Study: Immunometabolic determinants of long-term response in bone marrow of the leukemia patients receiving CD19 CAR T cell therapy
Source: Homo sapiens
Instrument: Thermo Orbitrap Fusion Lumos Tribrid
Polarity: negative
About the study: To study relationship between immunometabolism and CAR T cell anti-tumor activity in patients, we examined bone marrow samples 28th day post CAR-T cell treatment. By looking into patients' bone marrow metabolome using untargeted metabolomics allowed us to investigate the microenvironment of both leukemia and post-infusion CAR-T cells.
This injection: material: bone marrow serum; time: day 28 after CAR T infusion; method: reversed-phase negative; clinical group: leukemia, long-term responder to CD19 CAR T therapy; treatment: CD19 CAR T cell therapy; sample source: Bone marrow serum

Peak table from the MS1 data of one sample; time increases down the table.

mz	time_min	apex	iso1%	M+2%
562.7270	0.04	9.5e5	23	31
708.6579	0.04	8.1e5	33	-
105.9359	0.04	5.0e5	-	-
466.8170	0.04	4.4e5	-	-
780.5877	0.04	3.4e5	41	37
488.7660	0.04	2.9e5	-	-
341.8362	0.04	2.6e5	-	-
310.8600	0.04	2.5e5	-	-
560.7316	0.04	2.4e5	-	-
618.7646	0.04	2.3e5	-	-
588.6914	0.04	2.3e5	-	-
192.9327	0.04	2.2e5	-	-
597.7218	0.04	2.2e5	-	-
612.7483	0.04	2.0e5	-	-
404.8465	0.05	7.4e5	-	-
414.8017	0.05	4.1e5	-	-
415.8008	0.05	3.2e5	-	-
408.8233	0.05	2.8e5	-	-
338.8402	0.05	2.6e5	-	-
561.7308	0.05	2.1e5	-	-
191.9284	0.05	2.1e5	-	-
326.8302	0.06	1.3e6	12	33
320.8866	0.06	4.8e5	-	-
342.8713	0.06	3.2e5	-	-
472.8338	0.06	3.2e5	-	-
472.7607	0.06	3.0e5	-	-
123.9465	0.07	1.3e6	-	-
258.9158	0.07	4.9e5	-	-
318.8676	0.07	3.7e5	-	-
343.8703	0.07	2.8e5	-	-
348.8435	0.07	2.5e5	-	-
667.7050	0.07	2.3e5	33	-
453.7867	0.08	1.4e6	-	-
599.7174	0.08	7.8e5	-	-
451.7914	0.09	2.6e5	-	-
521.7738	0.11	5.7e5	18	-
601.7180	0.11	2.4e5	-	-
656.7154	0.11	2.1e5	27	-
454.7891	0.11	2.0e5	-	-
180.8997	0.12	1.0e6	-	-
136.9098	0.12	7.0e5	-	-
182.8967	0.12	3.4e5	-	-
420.7900	0.12	2.6e5	-	-
607.7251	0.12	2.2e5	29	44
305.8609	0.13	4.7e5	-	-
494.7904	0.13	2.6e5	-	-
132.8679	0.13	8.5e5	-	-
466.7948	0.13	3.2e5	-	-
263.8660	0.13	2.2e5	-	-
455.7870	0.14	3.7e5	-	-
136.8629	0.17	2.5e5	-	-
346.8664	0.17	2.2e5	-	-
498.7841	0.18	9.3e5	16	-
134.8654	0.18	7.3e5	-	-
461.7947	0.18	4.9e5	21	-
375.8434	0.18	4.9e5	-	-
290.8538	0.18	4.4e5	-	-
192.9288	0.18	3.4e5	-	-
385.8332	0.18	2.1e5	-	-
297.8274	0.21	2.7e5	-	-
162.8935	0.22	2.7e5	-	-
469.7814	0.24	3.8e5	-	-
407.7816	0.24	3.4e5	-	-
180.9735	0.27	5.3e5	-	-
178.9779	0.27	4.4e5	-	-
500.7837	0.27	3.1e5	-	-
160.8928	0.27	2.2e5	-	-
190.8885	0.27	2.1e5	-	-
233.9309	0.31	6.2e5	-	-
118.9269	0.31	3.2e5	-	-
197.9025	0.32	3.0e5	-	-
206.9727	0.34	5.9e5	-	-
227.8945	0.34	4.8e5	-	-
209.9268	0.34	4.1e5	-	-
285.9085	0.38	4.0e5	-	-
215.8685	0.40	7.9e5	-	-
217.8656	0.40	4.8e5	-	-
135.9021	0.40	4.7e5	-	-
378.7785	0.40	3.5e5	-	-
356.8306	0.40	3.4e5	-	-
125.8732	0.40	3.1e5	-	-
342.8250	0.40	2.2e5	-	-
311.8336	0.40	2.0e5	-	-
329.8386	0.41	2.2e5	-	-
129.9364	0.43	9.1e5	-	-
261.8509	0.44	1.3e6	-	-
173.9262	0.44	7.0e5	-	-
101.9411	0.44	6.6e5	-	-
309.8567	0.44	4.1e5	-	-
216.8537	0.44	3.0e5	-	-
350.8585	0.44	2.8e5	-	-
117.9286	0.45	1.4e6	-	-
114.9342	0.47	5.5e5	-	-
163.9414	0.47	2.7e5	-	-
315.8640	0.50	1.0e6	-	-
197.9403	0.50	6.8e5	-	-
420.8415	0.50	5.0e5	-	-
239.9030	0.51	1.2e6	-	-
100.9336	0.51	1.0e6	-	-
224.8613	0.51	5.9e5	-	-
119.9075	0.51	2.8e5	-	-
163.8975	0.51	2.2e5	-	-
134.8947	0.62	4.2e5	-	-
188.9077	0.62	2.7e5	-	-
144.9235	0.63	9.4e5	-	-
383.8516	0.66	3.0e5	-	-
121.0444	0.67	2.8e5	-	-
129.0557	0.67	2.4e5	-	-
172.9372	0.73	1.0e6	-	-
114.9517	0.73	6.5e5	-	-
200.9332	0.73	5.1e5	-	-
207.8368	0.73	5.0e5	-	-
205.8397	0.73	4.8e5	-	-
142.9466	0.73	3.6e5	-	-
202.9133	0.73	2.8e5	-	-
278.8741	0.73	2.4e5	18	-
313.8688	0.73	2.0e5	-	-
248.9188	0.75	4.0e5	-	-
170.9416	0.76	1.2e6	-	-
196.9411	0.76	7.1e5	-	-
199.9363	0.76	4.3e5	-	-
154.9466	0.76	2.5e5	-	-
229.8743	0.80	2.5e5	-	-
466.8344	0.82	3.8e5	23	17
304.9093	0.82	2.3e5	-	-
230.9089	0.82	5.0e5	26	-
246.9597	0.82	2.8e5	-	-
405.8644	0.82	2.2e5	18	-
312.9170	0.83	8.4e5	23	19
389.8866	0.83	4.1e5	29	28
148.9498	0.83	3.8e5	11	-
328.8945	0.83	3.2e5	-	-
306.9092	0.83	2.9e5	15	42
246.8865	0.83	2.3e5	-	-
151.0708	0.84	4.8e5	-	-
429.8446	0.84	3.2e5	27	21
402.9170	0.85	2.8e5	36	26
288.9365	0.86	1.1e6	16	-
115.9208	0.87	1.4e6	11	-
130.9836	0.87	1.4e6	11	-
343.8936	0.87	4.7e5	-	-
146.9612	0.87	3.0e5	-	-
340.9464	0.87	2.4e5	-	-
356.9240	0.87	2.1e5	-	-
457.8744	0.87	2.0e5	22	33
132.9235	0.88	7.6e5	-	-
408.9340	0.88	4.3e5	-	-
411.8813	0.88	4.0e5	-	-
424.9114	0.88	2.6e5	-	-
448.8921	0.88	2.3e5	-	-
303.9134	0.88	2.2e5	-	-
334.9114	0.89	1.4e6	-	-
242.9435	0.89	6.1e5	-	-
310.9312	0.89	5.2e5	-	-
184.9160	0.89	2.9e5	-	-
488.8288	0.89	2.4e5	-	-
439.8888	0.90	1.4e6	10	-
507.8759	0.90	1.3e6	-	-
371.9009	0.90	1.3e6	-	-
538.8744	0.90	1.1e6	-	-
402.8990	0.90	1.1e6	-	-
650.8683	0.90	1.0e6	-	-
514.8930	0.90	1.0e6	-	-
643.8516	0.90	9.8e5	-	-
470.8865	0.90	9.7e5	-	-
718.8555	0.90	9.3e5	-	-
378.9180	0.90	8.7e5	-	-
342.8728	0.90	8.2e5	-	-
575.8635	0.90	7.7e5	-	-
446.9059	0.90	7.3e5	-	-
410.8607	0.90	7.3e5	-	-
711.8380	0.90	7.3e5	-	-
365.8858	0.90	6.9e5	-	-
906.8406	0.90	6.2e5	-	-
478.8479	0.90	6.1e5	-	-
779.8240	0.90	6.1e5	-	-
394.8907	0.90	5.8e5	-	-
546.8354	0.90	5.7e5	-	-
614.8235	0.90	5.7e5	-	-
501.8629	0.90	4.8e5	-	-
274.8853	0.90	3.8e5	-	-
847.8106	0.90	3.8e5	-	-
396.8914	0.90	3.5e5	-	-
569.8503	0.90	3.5e5	-	-
433.8751	0.90	3.5e5	-	-
750.7984	0.90	3.1e5	-	-
818.7863	0.90	2.8e5	-	-
598.8548	0.90	2.8e5	-	-
637.8387	0.90	2.6e5	-	-
512.8775	0.90	2.3e5	-	-
200.9652	0.90	2.2e5	-	-
668.8410	0.90	2.2e5	-	-
734.8293	0.90	2.0e5	-	-
770.8659	0.91	1.3e6	26	17
838.8533	0.91	8.8e5	26	-
582.8806	0.91	8.4e5	-	-
786.8431	0.91	8.3e5	-	-
820.3372	0.91	5.8e5	-	-
886.7728	0.91	3.8e5	-	-
786.3435	0.91	3.7e5	-	-
580.8654	0.91	3.7e5	-	-
954.7609	0.91	3.6e5	-	-
682.8111	0.91	3.5e5	-	-
716.8410	0.91	3.1e5	-	-
805.8230	0.91	3.1e5	-	-
703.8423	0.91	3.1e5	-	-
915.7981	0.91	3.1e5	-	-
922.3188	0.91	2.9e5	154	-
648.8532	0.91	2.7e5	-	-
718.3564	0.91	2.7e5	-	-
784.8304	0.91	2.6e5	-	-
990.8057	0.91	2.3e5	-	-
832.8332	0.91	2.0e5	-	-
815.8573	0.92	1.3e6	26	-
713.8763	0.92	1.0e6	43	-
849.8509	0.92	9.3e5	25	-
917.8382	0.92	7.8e5	-	-
755.8573	0.92	7.6e5	-	-
951.8318	0.92	7.5e5	-	-
789.8508	0.92	7.0e5	60	-
854.3307	0.92	4.7e5	141	-
679.8826	0.92	4.4e5	59	-
771.8294	0.92	4.4e5	-	-
711.8744	0.92	3.6e5	-	-
1053.8128	0.92	3.3e5	-	-
986.3265	0.92	3.3e5	-	-
737.8360	0.92	3.0e5	-	-
865.8251	0.92	2.9e5	-	-
858.3399	0.92	2.8e5	128	-
899.8185	0.92	2.7e5	-	-
873.8104	0.92	2.7e5	-	-
1058.7931	0.92	2.4e5	-	-
960.3203	0.92	2.4e5	-	-
756.3597	0.92	2.4e5	-	-
178.2962	0.93	1.2e6	-	-
747.8697	0.93	1.1e6	36	-
781.8635	0.93	1.1e6	48	-
823.8449	0.93	8.3e5	-	-
857.8378	0.93	7.2e5	50	-
993.8129	0.93	6.4e5	-	-
891.8323	0.93	6.4e5	-	-
959.8201	0.93	5.1e5	-	-
816.3585	0.93	5.1e5	69	-
884.3458	0.93	4.5e5	-	-
687.8706	0.93	4.1e5	-	-
748.3707	0.93	4.1e5	97	-
1061.8007	0.93	4.0e5	79	-
918.3398	0.93	3.9e5	-	-
813.8548	0.93	3.9e5	-	-
763.8446	0.93	3.8e5	55	-
669.8484	0.93	3.3e5	-	-
888.3248	0.93	3.0e5	-	-
957.8152	0.93	2.9e5	-	-
952.3337	0.93	2.8e5	-	-
666.8413	0.93	2.8e5	-	-
933.8140	0.93	2.8e5	-	-
790.3526	0.93	2.6e5	-	-
892.3334	0.93	2.6e5	-	-
967.8063	0.93	2.6e5	-	-
1082.7860	0.93	2.4e5	-	-
1020.3229	0.93	2.4e5	-	-
926.3275	0.93	2.4e5	127	-
729.8514	0.93	2.4e5	-	-
1095.7944	0.93	2.2e5	-	-
883.8449	0.94	8.8e5	26	-
721.8635	0.94	6.5e5	-	-
985.8252	0.94	5.6e5	-	-
925.8264	0.94	5.2e5	58	-
850.3525	0.94	4.1e5	57	-
745.8677	0.94	3.9e5	-	-
824.3464	0.94	3.4e5	-	-
881.8422	0.94	3.1e5	-	-
1035.7954	0.94	2.4e5	-	-
756.9861	0.95	6.0e5	-	-
553.0232	0.95	5.2e5	-	-
1155.7949	0.95	4.5e5	-	-
869.8949	0.95	3.6e5	-	-
1027.8067	0.95	3.3e5	-	-
779.8617	0.95	3.1e5	-	-
1178.7910	0.95	2.4e5	-	-
836.3435	0.96	6.6e5	-	-
654.8705	0.96	5.1e5	-	-
246.9449	0.96	4.8e5	-	-
842.9106	0.96	4.8e5	-	-
1251.7617	0.96	4.3e5	-	-
518.8951	0.96	4.2e5	-	-
707.3560	0.96	4.1e5	95	-
1223.7824	0.96	3.8e5	-	-
606.9957	0.96	3.6e5	-	-
674.9832	0.96	3.4e5	-	-
380.9042	0.96	2.6e5	-	-
584.8680	0.96	2.5e5	-	-
564.9370	0.96	2.4e5	-	-
417.0483	0.96	2.3e5	-	-
907.8029	0.96	2.3e5	-	-
1160.7851	0.97	7.7e5	-	-
314.9326	0.97	7.7e5	-	-
1019.8197	0.97	6.8e5	-	-
824.9734	0.97	6.0e5	-	-
1161.1185	0.97	5.9e5	-	-
1025.1451	0.97	5.6e5	112	-
997.1573	0.97	5.4e5	-	-
910.8980	0.97	3.7e5	-	-
485.0353	0.97	3.6e5	-	-
1088.1406	0.97	3.4e5	-	-
248.9453	0.97	3.2e5	-	-
742.9700	0.97	3.2e5	-	-
810.9579	0.97	3.2e5	-	-
1188.7721	0.97	3.1e5	-	-
1319.7514	0.97	2.6e5	-	-
1019.4857	0.98	1.4e6	-	-
1039.3053	0.98	1.3e6	-	-
974.1608	0.98	1.2e6	-	-
1242.7664	0.98	1.1e6	38	-
1276.7592	0.98	1.1e6	-	-
1024.8103	0.98	1.0e6	-	-
1075.4592	0.98	1.0e6	-	-
1336.7596	0.98	1.0e6	-	-
1042.1482	0.98	9.9e5	-	-
1141.2863	0.98	8.2e5	-	-
956.8213	0.98	8.1e5	-	-
951.4981	0.98	7.5e5	-	-
1002.1480	0.98	7.2e5	104	-
1183.4472	0.98	7.2e5	-	-
843.3305	0.98	7.0e5	95	-
877.3241	0.98	7.0e5	-	-
1042.8161	0.98	6.6e5	-	-
688.9987	0.98	6.6e5	-	-
1175.2797	0.98	6.5e5	77	-
621.0111	0.98	6.1e5	-	-
945.3109	0.98	6.1e5	170	-
979.4852	0.98	6.0e5	93	-
1310.7537	0.98	5.5e5	-	-
1093.1315	0.98	5.4e5	-	-
1223.4478	0.98	5.2e5	-	-
1303.2670	0.98	5.1e5	-	-
1116.1284	0.98	4.9e5	-	-
892.9607	0.98	4.8e5	-	-
1404.7467	0.98	4.6e5	-	-
1209.2729	0.98	4.6e5	131	-
1228.7733	0.98	4.5e5	-	-
722.8590	0.98	4.5e5	-	-
1161.4532	0.98	4.4e5	-	-
103.2046	0.98	4.4e5	-	-
774.9239	0.98	4.3e5	-	-
1277.2601	0.98	3.9e5	-	-
1007.4733	0.98	3.8e5	-	-
586.8822	0.98	3.7e5	-	-
1201.1206	0.98	3.5e5	-	-
1311.2551	0.98	3.5e5	-	-
1206.4438	0.98	3.4e5	-	-
450.9077	0.98	3.0e5	-	-
110.7589	0.98	3.0e5	-	-
1337.2597	0.98	2.8e5	-	-
960.9484	0.98	2.5e5	-	-
1133.2993	0.99	1.5e6	73	-
1070.1352	0.99	1.5e6	-	-
1115.4605	0.99	1.4e6	-	-
1148.7720	0.99	1.4e6	-	-
1087.4729	0.99	1.3e6	-	-
978.8036	0.99	1.3e6	42	-
1110.1345	0.99	1.3e6	-	-
1073.2991	0.99	1.3e6	75	-
1208.7716	0.99	1.3e6	48	-
1167.2928	0.99	1.1e6	-	-
1046.7908	0.99	1.0e6	-	-
1092.7974	0.99	9.9e5	-	-
1114.7780	0.99	9.6e5	98	-
1302.7644	0.99	9.0e5	-	-
1107.2932	0.99	8.9e5	93	-
665.3747	0.99	8.6e5	-	-
1138.1228	0.99	8.6e5	-	-
1178.1223	0.99	8.2e5	-	-
1344.7465	0.99	8.0e5	-	-
1155.4609	0.99	8.0e5	-	-
1042.4829	0.99	7.6e5	-	-
552.8585	0.99	7.5e5	-	-
1235.2809	0.99	7.0e5	-	-
1206.1098	0.99	7.0e5	-	-
1201.2862	0.99	6.9e5	106	-
809.3368	0.99	6.8e5	-	-
1070.4700	0.99	6.4e5	-	-
1052.7973	0.99	6.3e5	-	-
1284.7464	0.99	6.2e5	-	-
775.3427	0.99	6.0e5	-	-
1182.7655	0.99	6.0e5	96	-
1065.1444	0.99	5.8e5	-	-
1243.2664	0.99	5.8e5	-	-
1250.7534	0.99	5.8e5	-	-
1093.4660	0.99	5.2e5	-	-
1269.2742	0.99	5.1e5	102	-
1047.2917	0.99	5.1e5	-	-
1138.7914	0.99	5.1e5	-	-
979.3055	0.99	4.7e5	119	-
1048.1415	0.99	4.5e5	-	-
1030.1345	0.99	4.4e5	-	-
1081.2868	0.99	4.4e5	160	-
1370.7528	0.99	4.3e5	-	-
1110.8028	0.99	4.2e5	-	-
1013.2987	0.99	4.0e5	-	-
